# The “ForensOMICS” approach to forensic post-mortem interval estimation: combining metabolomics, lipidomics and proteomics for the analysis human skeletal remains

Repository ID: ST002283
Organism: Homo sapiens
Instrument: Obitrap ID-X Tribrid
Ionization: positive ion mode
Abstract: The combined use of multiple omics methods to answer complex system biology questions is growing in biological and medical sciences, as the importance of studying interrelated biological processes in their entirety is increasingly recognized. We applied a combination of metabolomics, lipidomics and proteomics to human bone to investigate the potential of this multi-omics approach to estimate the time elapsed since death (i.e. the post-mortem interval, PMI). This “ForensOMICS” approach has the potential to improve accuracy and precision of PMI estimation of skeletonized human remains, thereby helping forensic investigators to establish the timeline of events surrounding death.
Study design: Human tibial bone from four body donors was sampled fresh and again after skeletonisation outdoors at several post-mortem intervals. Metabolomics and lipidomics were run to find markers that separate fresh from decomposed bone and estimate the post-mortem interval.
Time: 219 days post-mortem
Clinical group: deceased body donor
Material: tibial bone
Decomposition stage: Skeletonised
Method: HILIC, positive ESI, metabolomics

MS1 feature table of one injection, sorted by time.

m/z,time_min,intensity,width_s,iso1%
690.4939,10.11,7.2e4,4,-
244.1286,10.11,7.0e4,6,-
567.3606,10.11,6.2e4,5,-
285.1550,10.11,6.2e4,3,-
217.1291,10.11,6.1e4,8,-
621.7691,10.11,5.8e4,2,-
901.6233,10.11,5.1e4,3,-
277.1389,10.11,5.1e4,5,-
400.9855,10.11,5.0e4,4,-
705.0110,10.11,4.2e4,10,-
790.9057,10.11,4.0e4,3,-
626.0620,10.11,4.0e4,3,-
315.9512,10.11,3.9e4,4,-
113.0706,10.12,1.8e5,3,10
265.0101,10.12,4.7e4,7,-
460.0258,10.12,3.7e4,5,-
347.9624,10.13,1.1e5,8,-
451.0785,10.13,5.9e4,6,-
197.0319,10.14,1.8e5,6,-
361.1091,10.14,1.7e5,6,16
243.0283,10.14,8.1e4,8,-
271.0271,10.14,6.9e4,8,-
160.0829,10.14,6.8e4,6,-
383.0913,10.14,4.6e4,5,-
159.6459,10.14,3.6e4,6,-
423.0796,10.14,3.4e4,5,-
160.0731,10.15,2.4e5,6,-
113.0706,10.15,2.0e5,3,9
414.1980,10.15,8.9e4,7,-
370.0570,10.15,7.4e4,5,-
438.0440,10.15,7.1e4,5,-
415.9498,10.15,3.7e4,8,-
528.1251,10.15,3.6e4,3,-
581.7017,10.15,3.6e4,19,-
541.1595,10.15,3.5e4,3,-
325.9801,10.16,1.8e5,8,-
161.0916,10.16,7.1e4,8,-
352.1589,10.16,3.1e4,7,-
257.9927,10.17,1.4e5,6,-
578.0774,10.17,5.5e4,9,-
